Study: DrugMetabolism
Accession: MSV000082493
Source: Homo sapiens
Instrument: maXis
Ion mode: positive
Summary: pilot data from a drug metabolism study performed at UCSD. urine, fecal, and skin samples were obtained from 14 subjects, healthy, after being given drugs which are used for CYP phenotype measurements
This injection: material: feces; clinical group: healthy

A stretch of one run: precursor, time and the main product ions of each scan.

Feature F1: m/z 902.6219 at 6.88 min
strong (>30%): 902.621
medium (5-30%): 880.877 276.185 186.118 233.185 900.577 900.659 344.823 249.067 811.249 180.111 672.190
weak (<5%): 518.026 765.503 277.215 431.047 497.222 562.721

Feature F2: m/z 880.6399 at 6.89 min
strong (>30%): 117.088 233.174 137.103 291.217 175.131 262.195 166.127 157.122 108.083
medium (5-30%): 204.151 378.275 291.714 115.072 349.262 416.315 224.172 541.391 173.117

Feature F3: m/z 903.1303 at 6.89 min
strong (>30%): 903.122
medium (5-30%): 901.629 900.146 900.648 853.583 244.164 622.429 160.987 450.197 447.298 117.090
weak (<5%): 872.932 157.125 517.821 563.376 858.251 273.171 564.365

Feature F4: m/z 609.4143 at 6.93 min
strong (>30%): 609.409
medium (5-30%): 233.172 261.142 300.153 202.765 606.143 194.100 166.123 357.702 271.161 385.143 533.455 262.132 607.580 331.198 179.060 279.074 310.296

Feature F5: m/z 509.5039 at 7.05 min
strong (>30%): 509.510
medium (5-30%): 254.249 282.280 489.801 281.298 299.315 271.272 124.081 363.790 111.113 267.080 272.264 195.079 241.025 451.450 219.101 243.234 287.799

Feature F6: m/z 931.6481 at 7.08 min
strong (>30%): 931.644
medium (5-30%): 929.673 508.112 420.831 928.660 206.138 889.528 929.154 790.766 534.372 920.662 357.064 919.085 311.226 599.846 616.384 663.476 876.134

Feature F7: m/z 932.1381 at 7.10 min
strong (>30%): 932.142
medium (5-30%): 930.171 929.175 929.666 327.972 909.103 889.646 503.309 600.776 273.193 175.130 912.626 705.015 854.673
weak (<5%): 156.053 176.136 799.398 818.054

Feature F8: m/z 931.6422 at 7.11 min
strong (>30%): 931.642
medium (5-30%): 929.654 680.473 929.154 563.373
weak (<5%): 679.522 186.122 175.131 929.984 849.313 846.010 325.217 796.539 157.008 761.049 929.239 312.173 331.720

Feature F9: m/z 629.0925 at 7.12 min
strong (>30%): 629.090
medium (5-30%): 267.183 175.126 117.088 159.148 261.137 351.730 357.201 424.174 623.602 233.106 610.750 414.754 523.998 309.893 194.103 574.875 251.001

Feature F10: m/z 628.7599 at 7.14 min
strong (>30%): 628.760
medium (5-30%): 261.132 357.201 175.133 251.028 300.162 306.202 319.682 496.312 175.089 233.136 213.787 247.829 612.419 244.171 618.552 256.923 360.159

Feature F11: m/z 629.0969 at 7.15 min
strong (>30%): 629.093
medium (5-30%): 244.167 175.091 218.226 155.083 482.240 267.170 585.998
weak (<5%): 300.161 357.698 177.064 233.123 166.122 357.207 623.319 296.890 415.313 161.114

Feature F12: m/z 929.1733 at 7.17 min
strong (>30%): 215.147 929.182 506.343 389.005 853.590 679.490 175.147 191.891 319.730 737.504 97.060 157.121 854.692 87.042 725.401 117.086 207.018
medium (5-30%): 176.133

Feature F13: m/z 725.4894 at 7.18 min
strong (>30%): 725.498
medium (5-30%): 663.456 723.461 193.770 108.085 193.027 99.074 607.393 157.099 409.276 495.318 249.063 686.427 495.275 262.138 719.523 569.376 685.428

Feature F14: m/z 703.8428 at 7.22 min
strong (>30%): 117.089 175.133 365.137 233.173
medium (5-30%): 108.084 291.212 157.123 195.146 99.075 115.074 176.137 101.092 166.124 407.302 366.135 87.039 483.352 349.261

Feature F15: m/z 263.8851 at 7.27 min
strong (>30%): 262.134
medium (5-30%): 251.888 235.897 210.884 261.896 168.969 238.881 262.093 240.873 177.089 115.960 204.863 174.135 245.119 217.880 244.124 245.865 150.027

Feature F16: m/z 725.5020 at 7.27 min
strong (>30%): 725.495 663.448
medium (5-30%): 233.168 607.379 659.999 663.512 551.331 117.096 608.417 157.120 195.105 664.451 554.351 685.440 467.302 478.001 124.087 175.128

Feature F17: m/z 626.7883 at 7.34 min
strong (>30%): 623.030 624.034
medium (5-30%): 247.932 137.104 559.017 291.939 117.085 541.010 332.959 175.135 248.914 394.975 212.917 229.920 254.919 246.912 330.957 108.083

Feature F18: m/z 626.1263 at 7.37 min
strong (>30%): 623.033
medium (5-30%): 624.034 622.031 541.009 117.088 245.936
weak (<5%): 175.133

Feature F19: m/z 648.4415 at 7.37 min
strong (>30%): 337.104 648.440
medium (5-30%): 338.107 108.081 137.105 447.307 498.966 646.437 504.285 339.071
weak (<5%): 605.069 175.128 249.022 99.084 357.714 389.238 383.927 266.078

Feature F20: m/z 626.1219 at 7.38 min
strong (>30%): 623.031
medium (5-30%): 624.032 622.033 541.004 117.089 245.931 175.133
weak (<5%): 540.004

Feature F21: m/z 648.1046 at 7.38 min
strong (>30%): 337.104 648.109
medium (5-30%): 338.108 108.080 116.071 619.724 213.119 267.169 574.898
weak (<5%): 444.015 634.456 644.957 163.057 331.150 117.956 137.104 280.994 191.021

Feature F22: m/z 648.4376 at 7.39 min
strong (>30%): 337.105 648.439
medium (5-30%): 338.105 621.426

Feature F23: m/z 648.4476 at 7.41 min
strong (>30%): 337.105 648.438
medium (5-30%): 338.112 108.082 337.069 117.087 175.137 213.793 214.126 365.144 115.958 124.081
weak (<5%): 386.752 267.172 273.195 524.344 194.956 338.152

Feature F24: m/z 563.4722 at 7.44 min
strong (>30%): 310.310 282.279 209.115
medium (5-30%): 281.299 311.313 237.109 283.287 507.409 299.307 309.329 563.472 238.112 327.338 293.170 181.050 149.085 265.185 401.007

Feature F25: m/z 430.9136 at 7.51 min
strong (>30%): 226.950
medium (5-30%): 158.961 90.967 362.922
weak (<5%): 150.023

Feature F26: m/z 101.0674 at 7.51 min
strong (>30%): 101.067
weak (<5%): 98.004

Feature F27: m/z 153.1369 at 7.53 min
strong (>30%): 153.136
medium (5-30%): 115.961 131.949 112.106 150.958 129.976 140.950 142.996 118.942 140.976 141.951 112.005 113.967 125.997
weak (<5%): 84.957 92.899

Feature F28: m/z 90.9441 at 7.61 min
strong (>30%): 88.001 87.001 77.994
medium (5-30%): 88.997 78.993 85.022 88.022
